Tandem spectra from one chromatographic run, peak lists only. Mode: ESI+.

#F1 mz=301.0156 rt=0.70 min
peak_mz,Abundance
107.060,12
108.067,27
109.073,4
159.079,6
168.054,4
169.062,8
170.071,4
185.082,62
186.090,100
187.093,9
204.032,19
206.029,5
219.043,14
220.049,3
221.059,68
222.061,12
223.056,18
224.055,5

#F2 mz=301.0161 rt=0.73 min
peak_mz,Abundance
107.060,10
108.068,21
159.079,5
168.054,3
169.064,8
170.070,9
185.082,47
186.089,100
187.094,11
204.032,15
206.028,4
219.043,7
220.049,3
221.059,55
222.061,7
223.056,15
224.058,3

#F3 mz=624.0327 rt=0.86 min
peak_mz,Abundance
393.971,5
415.972,3
455.986,3
475.993,4
477.989,5
540.005,12
541.008,2
558.015,5
622.029,100
624.036,3

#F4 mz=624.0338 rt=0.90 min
peak_mz,Abundance
351.960,2
393.970,3
413.976,2
415.970,3
455.987,4
475.993,3
477.989,7
540.006,17
558.014,5
622.028,100

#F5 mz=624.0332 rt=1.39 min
peak_mz,Abundance
331.953,3
351.961,2
393.970,5
413.977,3
415.973,2
455.989,4
475.993,4
477.989,9
540.005,15
541.010,2
558.018,5
622.029,100
624.035,3

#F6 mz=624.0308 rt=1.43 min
peak_mz,Abundance
331.954,2
351.960,2
393.970,4
413.977,2
455.989,3
475.992,3
477.988,6
540.006,14
541.007,3
558.016,5
622.029,100

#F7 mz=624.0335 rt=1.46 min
peak_mz,Abundance
331.953,2
393.970,3
413.976,3
415.970,3
455.988,4
475.993,3
477.989,6
540.006,14
558.014,5
622.029,100
624.035,4

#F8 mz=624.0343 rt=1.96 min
peak_mz,Abundance
331.952,3
393.973,3
413.978,3
415.972,3
455.988,3
457.983,2
475.995,3
477.987,5
540.005,16
541.010,2
558.016,6
622.029,100
624.034,3

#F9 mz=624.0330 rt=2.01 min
peak_mz,Abundance
393.970,4
413.977,3
455.987,3
475.991,4
477.989,6
540.006,13
541.008,2
558.017,4
622.029,100
624.034,3

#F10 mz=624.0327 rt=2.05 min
peak_mz,Abundance
393.969,3
413.978,2
415.973,2
455.986,3
475.993,3
477.989,5
540.004,15
541.005,2
558.016,5
622.028,100
624.033,4

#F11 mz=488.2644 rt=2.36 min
peak_mz,Abundance
129.102,29
132.099,29
136.072,31
143.116,25
155.115,30
159.074,41
167.079,28
171.110,44
185.090,28
187.069,33
200.137,100
212.101,50
230.111,45
240.097,58
241.079,26
258.104,63
286.137,65
357.171,25

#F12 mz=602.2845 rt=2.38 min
peak_mz,Abundance
173.047,15
189.113,22
196.134,44
197.119,100
198.121,13
214.145,73
224.128,19
225.112,51
242.137,28
244.081,27
282.130,19
286.126,17
351.148,24
396.167,26
397.152,61
468.187,16
485.210,18
584.273,35

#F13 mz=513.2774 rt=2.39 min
peak_mz,Abundance
157.125,15
158.130,3
167.074,5
185.118,28
186.077,4
186.122,4
215.128,100
216.131,12
225.112,7
229.144,4
253.105,12
295.114,23
296.117,5
299.156,15
311.156,4
312.139,10
329.165,10
411.169,5

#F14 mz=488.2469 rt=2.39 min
peak_mz,Abundance
129.058,37
129.097,66
136.068,59
159.068,37
171.104,61
173.083,96
185.083,61
187.062,51
200.131,100
201.112,53
212.093,68
213.075,63
215.125,53
230.101,52
231.088,36
241.071,36
258.096,62
270.171,36

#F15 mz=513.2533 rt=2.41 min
peak_mz,Abundance
129.090,3
157.118,16
167.066,3
185.111,22
212.082,4
215.118,100
216.121,14
225.101,10
229.133,5
253.094,8
295.100,24
296.102,5
299.143,12
300.145,4
311.141,5
312.122,7
329.150,7
411.149,4

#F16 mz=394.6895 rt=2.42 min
peak_mz,Abundance
120.069,61
129.090,100
136.061,19
138.077,36
155.102,28
166.069,20
171.059,19
182.110,51
183.095,89
184.096,19
189.068,20
195.094,37
200.120,31
209.073,24
226.096,26
244.105,24
357.179,18
393.169,25

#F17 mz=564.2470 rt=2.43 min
peak_mz,Abundance
110.061,5
136.062,32
137.066,4
142.109,3
147.030,3
187.090,100
187.125,59
188.092,14
188.128,11
201.105,3
215.118,27
216.118,2
233.106,8
261.096,6
350.137,23
351.140,4
360.146,2
378.165,2

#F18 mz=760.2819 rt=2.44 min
peak_mz,Abundance
101.057,27
131.064,9
159.055,24
176.079,9
244.059,8
286.102,15
287.097,100
288.098,13
357.129,13
397.118,12
400.165,25
414.142,11
457.179,11
474.191,20
572.189,16
602.232,10
643.218,20
760.282,22

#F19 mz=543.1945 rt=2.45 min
peak_mz,Abundance
110.057,27
182.057,3
195.061,12
215.110,3
233.096,3
237.103,4
279.097,100
280.100,14
306.078,4
324.086,7
336.158,17
337.159,3
393.170,5
439.098,18
440.100,4
482.134,5
510.125,10
522.196,4

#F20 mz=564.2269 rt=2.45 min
peak_mz,Abundance
120.065,9
136.057,35
137.060,6
142.105,5
173.069,4
187.082,100
187.119,60
188.086,11
188.123,7
197.103,5
201.096,5
215.110,31
216.114,8
233.097,7
261.088,9
279.093,5
350.124,22
378.150,6

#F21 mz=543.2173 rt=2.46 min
peak_mz,Abundance
110.061,36
185.147,14
195.069,18
213.140,8
215.119,29
237.111,5
279.108,100
280.110,15
295.101,7
322.120,5
324.100,8
336.171,24
337.174,6
393.186,6
439.116,25
440.118,5
482.155,5
510.147,12

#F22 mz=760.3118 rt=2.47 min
peak_mz,Abundance
101.061,25
131.070,14
159.061,32
214.135,12
242.127,11
286.113,17
287.108,100
288.112,15
357.142,20
397.135,17
400.181,24
414.160,12
457.198,13
474.209,23
572.213,19
602.257,11
643.244,18
760.312,27

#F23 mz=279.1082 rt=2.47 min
peak_mz,Abundance
91.043,2
103.045,15
104.044,2
120.070,100
121.072,19
136.063,2
142.052,2
149.010,4
180.086,3
186.114,2
195.067,2
234.113,2
251.117,2

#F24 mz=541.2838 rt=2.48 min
peak_mz,Abundance
110.061,38
136.063,9
185.147,24
195.070,23
213.140,13
215.119,62
237.111,7
253.095,9
279.108,100
280.111,18
295.102,16
312.127,8
324.101,11
329.150,13
336.171,22
337.172,7
439.116,28
510.147,16

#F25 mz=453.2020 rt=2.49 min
peak_mz,Abundance
110.065,6
116.062,8
120.072,100
121.074,7
129.092,8
136.066,14
161.080,23
171.065,9
189.074,13
197.110,6
201.108,7
207.098,32
208.100,8
215.126,6
229.139,6
235.089,8
265.136,22
318.121,6

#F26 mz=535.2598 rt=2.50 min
peak_mz,Abundance
116.062,26
120.073,44
129.093,100
136.065,43
143.107,86
171.101,27
173.117,25
181.046,27
182.068,26
185.156,28
187.131,85
201.109,29
215.124,28
226.100,25
240.079,29
240.120,28
284.104,33
337.123,28

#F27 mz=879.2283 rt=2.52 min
peak_mz,Abundance
171.096,31
230.048,33
256.099,31
287.066,24
361.113,89
434.103,100
435.100,53
462.095,42
519.108,99
520.109,30
588.122,48
633.135,81
731.124,54
748.152,90
749.145,41
861.217,27
862.207,49
879.235,93

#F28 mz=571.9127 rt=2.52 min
peak_mz,Abundance
120.066,24
127.071,19
129.087,80
136.059,100
155.062,18
173.068,18
175.098,27
183.089,20
183.128,18
200.116,20
201.099,33
213.059,19
215.113,23
229.127,35
230.087,22
249.131,51
273.088,23
502.212,23

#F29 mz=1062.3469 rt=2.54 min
peak_mz,Abundance
279.090,13
385.149,8
472.131,8
487.104,11
569.135,12
586.157,18
657.221,9
667.201,7
668.187,20
669.190,8
685.211,56
686.213,18
756.272,9
767.240,19
784.263,100
785.265,37
786.266,9
1062.348,20

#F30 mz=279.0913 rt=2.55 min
peak_mz,Abundance
103.039,17
120.063,100
121.065,10

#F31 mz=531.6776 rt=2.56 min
peak_mz,Abundance
136.055,11
171.123,23
172.046,15
187.041,13
199.113,9
214.086,7
279.091,100
280.094,16
284.045,9
286.096,8
301.071,11
302.052,11
313.138,7
381.047,6
399.055,10
416.078,15
470.081,7
487.103,9

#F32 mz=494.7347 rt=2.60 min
peak_mz,Abundance
128.093,3
129.089,30
173.110,100
174.113,10
195.092,6
197.108,4
201.102,13
203.115,3
214.133,3
226.094,8
242.124,6
244.103,8
327.133,5
345.139,7
440.204,6
456.161,3
458.211,11
459.214,3

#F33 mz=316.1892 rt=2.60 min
peak_mz,Abundance
110.060,6
113.062,3
120.068,12
129.089,5
132.087,13
133.089,4
136.058,3
157.116,100
158.120,10
159.070,4
185.108,16
188.049,5
199.055,3
199.104,3
199.160,6
245.103,3
245.159,19
297.053,3

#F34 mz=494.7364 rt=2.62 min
peak_mz,Abundance
128.093,5
129.089,37
173.110,100
174.113,7
195.092,5
197.107,5
197.144,4
201.102,11
203.116,4
214.133,4
217.058,3
226.095,10
242.124,6
244.104,8
327.133,6
345.140,8
440.204,6
458.211,9

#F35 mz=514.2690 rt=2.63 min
peak_mz,Abundance
120.067,4
129.086,8
136.060,8
169.117,5
171.130,9
183.129,9
185.145,5
187.088,100
187.125,12
188.090,13
188.126,5
197.108,27
199.124,5
201.101,7
211.120,4
215.116,17
300.161,9
310.178,9

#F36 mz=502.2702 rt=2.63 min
peak_mz,Abundance
129.089,36
136.061,44
143.102,68
155.100,49
171.095,100
173.110,83
201.102,46
212.117,79
215.117,36
231.147,38
236.103,71
240.111,41
254.122,70
263.112,40
272.131,61
325.190,71
343.201,32
371.188,37

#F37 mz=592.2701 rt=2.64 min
peak_mz,Abundance
110.060,9
120.067,11
129.088,10
136.061,26
157.082,39
167.067,9
185.073,25
185.146,12
187.086,11
199.159,24
200.120,9
215.118,22
227.151,22
243.108,10
263.111,10
279.105,100
280.108,26
366.126,29

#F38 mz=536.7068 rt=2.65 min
peak_mz,Abundance
101.056,70
120.063,49
129.083,27
131.062,47
159.053,65
196.114,29
197.100,67
203.108,54
214.124,58
215.107,31
225.089,28
242.115,26
244.057,38
286.098,43
287.093,100
313.141,34
357.126,26
397.114,36

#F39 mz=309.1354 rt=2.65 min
peak_mz,Abundance
91.042,13
92.046,2
107.033,3
110.053,2
118.048,2
119.032,16
120.062,4
123.027,2
130.047,3
136.056,100
137.059,8
142.040,2
146.095,7
147.024,4
159.067,2
172.097,2
204.109,2
251.113,2

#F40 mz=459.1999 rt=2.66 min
peak_mz,Abundance
120.063,10
129.084,35
136.055,15
155.094,9
173.103,100
174.105,8
183.085,10
197.100,9
200.110,19
201.093,16
215.108,18
217.104,9
226.085,15
228.101,8
229.121,45
230.123,10
242.116,12
244.093,10

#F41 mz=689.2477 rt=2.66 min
peak_mz,Abundance
120.063,7
129.086,5
136.056,7
171.087,7
186.097,5
199.079,6
201.093,9
215.107,54
216.112,7
229.119,5
249.084,9
259.070,6
277.077,5
312.146,100
313.147,32
342.101,5
413.177,9
431.127,6

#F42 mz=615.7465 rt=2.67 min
peak_mz,Abundance
129.083,37
136.055,100
137.058,11
155.058,12
183.121,11
213.054,13
226.083,13
244.092,17
249.122,66
250.123,10
260.158,27
273.078,10
277.112,20
341.129,44
375.166,9
472.203,48
473.205,11
613.244,14

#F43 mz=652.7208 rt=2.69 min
peak_mz,Abundance
129.083,27
156.053,30
157.037,24
159.067,97
183.083,24
185.136,43
201.091,27
202.051,33
213.127,44
215.106,100
228.099,33
240.097,22
253.076,22
272.131,28
290.074,21
302.068,22
329.132,21
415.135,22

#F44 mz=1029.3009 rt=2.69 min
peak_mz,Abundance
126.035,21
127.036,5
138.034,53
144.043,10
168.039,29
186.048,30
187.052,3
204.056,100
205.057,11
229.127,3
244.096,5
284.975,5
366.084,7
441.140,3
528.108,8
720.212,3
922.820,3
1029.289,3

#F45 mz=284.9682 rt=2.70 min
peak_mz,Abundance
92.032,16
108.025,100
109.027,6
129.992,16
131.989,6
155.982,90
156.984,6
157.978,3

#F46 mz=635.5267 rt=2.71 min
peak_mz,Abundance
110.050,100
120.059,65
126.031,22
129.041,20
157.031,64
174.054,70
175.086,27
183.114,25
201.085,20
202.044,46
211.104,24
215.098,32
237.089,20
260.038,41
270.020,20
286.086,28
374.061,18
384.130,25

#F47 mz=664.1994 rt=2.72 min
peak_mz,Abundance
102.035,29
110.051,100
120.058,45
126.031,40
155.981,28
157.031,33
157.103,30
159.062,37
174.054,74
185.022,43
185.093,31
202.044,60
204.047,28
215.096,30
217.040,38
243.087,37
279.082,78
331.063,36

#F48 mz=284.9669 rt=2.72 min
peak_mz,Abundance
92.032,20
108.024,100
109.026,7
129.991,15
131.989,4
155.981,86
156.983,5
157.978,3

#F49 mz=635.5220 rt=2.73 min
peak_mz,Abundance
110.050,50
115.028,18
120.056,29
136.049,17
157.029,17
159.060,21
174.052,44
175.084,19
183.111,36
186.087,31
201.082,21
202.042,23
211.103,24
214.075,23
215.097,100
216.099,25
311.109,16
425.194,24

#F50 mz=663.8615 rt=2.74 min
peak_mz,Abundance
110.049,87
120.057,100
129.076,39
136.048,43
138.028,36
157.030,52
174.052,66
189.048,53
202.043,52
215.098,51
217.038,39
217.093,35
219.105,33
228.092,34
233.120,34
237.079,41
259.041,48
279.081,93

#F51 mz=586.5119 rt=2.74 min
peak_mz,Abundance
110.050,100
120.057,55
129.078,47
155.981,99
159.062,45
166.030,46
166.053,39
174.052,48
175.085,51
201.084,59
202.042,33
211.101,48
215.097,48
229.109,90
237.088,46
284.967,62
286.961,92
300.135,42

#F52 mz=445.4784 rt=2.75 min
peak_mz,Abundance
110.055,100
120.062,39
136.055,73
137.058,16
162.079,15
166.036,19
173.103,16
174.065,18
185.138,32
199.152,15
201.093,14
207.093,20
225.066,14
227.080,36
235.082,40
237.086,46
257.103,15
382.092,17

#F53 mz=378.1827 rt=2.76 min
peak_mz,Abundance
103.037,5
104.039,9
120.064,100
121.066,10
143.096,6
166.063,5
169.107,6
172.091,23
173.097,7
185.136,30
217.105,33
218.106,5
219.116,15
233.130,6
245.094,6
279.129,9
309.082,5
346.989,9

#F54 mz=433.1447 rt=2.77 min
peak_mz,Abundance
120.062,67
130.045,29
132.061,41
142.040,25
143.024,86
144.059,37
158.061,41
159.068,100
169.052,35
170.034,20
187.058,29
201.096,20
229.122,31
256.070,33
273.092,42
274.078,78
275.081,25
284.061,19

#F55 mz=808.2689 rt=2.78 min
peak_mz,Abundance
141.081,16
169.072,54
235.074,17
240.136,20
263.065,15
268.126,50
269.129,12
279.093,100
280.098,19
360.102,39
378.148,14
383.136,23
384.136,13
431.129,73
432.131,22
502.190,23
530.185,60
531.184,22

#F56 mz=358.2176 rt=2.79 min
peak_mz,Abundance
120.063,21
127.030,9
132.083,12
136.055,10
143.094,8
146.097,11
159.067,8
172.048,17
187.117,55
199.152,100
200.152,8
201.093,10
227.142,14
239.111,7
245.150,27
246.153,8
287.054,11
355.103,8

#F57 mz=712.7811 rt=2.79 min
peak_mz,Abundance
157.109,16
172.046,23
185.101,16
201.094,20
215.105,20
219.117,15
247.109,15
270.035,20
287.057,100
355.107,22
358.085,23
372.134,25
400.123,32
426.137,19
443.160,15
454.129,17
471.151,35
584.216,27

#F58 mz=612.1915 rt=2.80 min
peak_mz,Abundance
110.050,15
120.059,14
125.047,15
130.040,35
132.078,14
133.061,16
159.062,57
171.116,100
172.119,13
197.089,35
199.107,23
207.087,13
235.075,18
242.102,46
243.088,23
256.095,43
284.087,35
412.114,21

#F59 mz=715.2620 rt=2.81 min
peak_mz,Abundance
157.105,17
172.039,35
185.094,25
201.086,24
229.111,18
270.023,20
287.044,100
288.044,16
300.098,17
355.095,31
358.068,30
372.119,31
400.106,29
426.115,26
443.139,20
454.111,18
471.130,33
584.191,25

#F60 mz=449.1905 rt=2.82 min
peak_mz,Abundance
120.058,17
129.078,5
157.103,95
158.107,9
159.062,12
166.054,25
185.093,100
185.128,11
186.095,10
191.081,6
201.086,6
213.118,7
217.095,5
239.128,5
245.081,5
265.104,23
266.106,5
284.143,5

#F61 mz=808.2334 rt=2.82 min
peak_mz,Abundance
136.050,16
159.059,17
169.065,79
186.087,15
235.062,22
240.126,24
263.052,31
268.114,65
279.080,100
318.107,19
360.087,52
383.118,27
412.119,21
431.110,75
433.114,18
502.169,25
530.161,59
531.165,21

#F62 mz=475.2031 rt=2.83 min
peak_mz,Abundance
120.058,31
121.061,3
183.113,4
185.130,3
217.094,3
219.109,15
220.111,2
229.112,100
230.115,11
247.098,4
263.090,2
376.153,4

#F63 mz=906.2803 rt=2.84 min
peak_mz,Abundance
130.041,28
159.062,30
171.118,72
199.106,47
228.092,62
229.077,47
246.099,91
256.097,46
257.097,16
284.085,82
301.110,27
412.121,65
413.125,22
512.154,17
529.178,100
530.183,35
798.259,19
799.262,15

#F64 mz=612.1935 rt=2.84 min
peak_mz,Abundance
120.058,53
129.078,28
130.041,61
133.063,42
136.049,58
159.062,79
171.118,100
183.075,23
183.113,30
187.034,29
187.071,45
187.106,28
199.104,29
211.104,27
228.090,22
229.112,26
235.068,29
242.103,32

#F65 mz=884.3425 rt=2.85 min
peak_mz,Abundance
187.072,62
201.086,36
328.125,40
397.134,29
399.151,25
415.141,77
486.168,26
486.200,27
496.183,27
514.191,62
581.217,36
585.213,27
599.227,33
609.243,25
627.253,63
680.269,35
698.278,100
699.281,48

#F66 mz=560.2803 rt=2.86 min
peak_mz,Abundance
120.067,29
121.069,4
187.086,100
188.089,14
211.121,3
229.128,3
233.138,57
234.141,11
261.130,38
262.133,7
300.158,9
374.200,3

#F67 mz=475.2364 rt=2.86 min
peak_mz,Abundance
103.042,3
120.067,34
121.069,3
130.053,3
136.060,6
183.127,5
185.144,4
201.103,8
213.135,5
217.109,4
219.124,11
229.128,100
230.132,12
231.093,3
233.138,4
247.114,3
261.126,3
376.178,4

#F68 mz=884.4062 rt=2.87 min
peak_mz,Abundance
187.086,28
201.100,42
314.135,17
328.150,41
415.172,59
496.219,34
510.234,16
514.227,61
581.260,19
585.257,17
599.272,22
609.291,18
627.295,34
670.335,15
680.322,25
698.329,100
699.330,26
884.402,20

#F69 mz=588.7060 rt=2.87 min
peak_mz,Abundance
120.067,27
129.090,24
132.087,69
157.115,54
201.101,26
227.149,25
229.092,32
229.127,27
245.157,72
256.100,57
287.065,40
288.066,25
290.085,35
300.120,39
307.017,24
361.115,100
434.102,63
462.093,25

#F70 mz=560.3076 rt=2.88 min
peak_mz,Abundance
120.073,36
141.092,5
159.083,12
187.096,100
188.099,12
197.121,6
199.166,5
202.108,5
211.131,6
215.124,6
229.138,12
233.151,57
234.154,6
261.142,40
262.143,6
300.170,10
343.139,6
525.253,8

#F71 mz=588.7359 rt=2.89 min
peak_mz,Abundance
120.072,39
129.093,23
132.092,40
157.123,29
173.116,37
185.115,32
199.168,46
215.125,30
227.087,17
227.162,58
229.102,17
229.138,20
245.168,32
247.096,100
361.127,34
422.052,19
434.122,25
519.139,18

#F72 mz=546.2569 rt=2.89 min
peak_mz,Abundance
120.073,20
132.072,10
136.068,8
143.035,7
144.071,12
157.123,12
159.082,100
160.085,13
185.116,26
187.075,9
201.110,11
229.104,10
229.140,9
265.139,11
274.101,20
301.136,38
302.094,9
318.161,12

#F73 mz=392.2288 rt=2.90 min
peak_mz,Abundance
97.094,6
103.050,10
120.073,100
121.075,14
142.971,6
144.093,10
148.954,6
162.094,7
176.098,9
186.080,7
197.114,7
216.084,9
221.110,6
233.150,24
234.153,6
247.146,7
248.085,6
279.071,7

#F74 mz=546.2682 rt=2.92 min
peak_mz,Abundance
120.074,25
132.076,12
133.077,11
136.072,19
157.125,12
159.085,100
160.087,15
166.081,12
185.120,13
187.078,11
201.115,16
229.109,20
229.143,15
274.108,17
301.140,56
302.102,17
318.165,14
437.216,11

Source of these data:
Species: Homo sapiens
Acquired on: maXis
Preparation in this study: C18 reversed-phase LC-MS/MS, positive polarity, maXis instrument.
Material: stool
Method: C18 LC-MS/MS, positive mode, maXis
Clinical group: inflammatory bowel disease
Project: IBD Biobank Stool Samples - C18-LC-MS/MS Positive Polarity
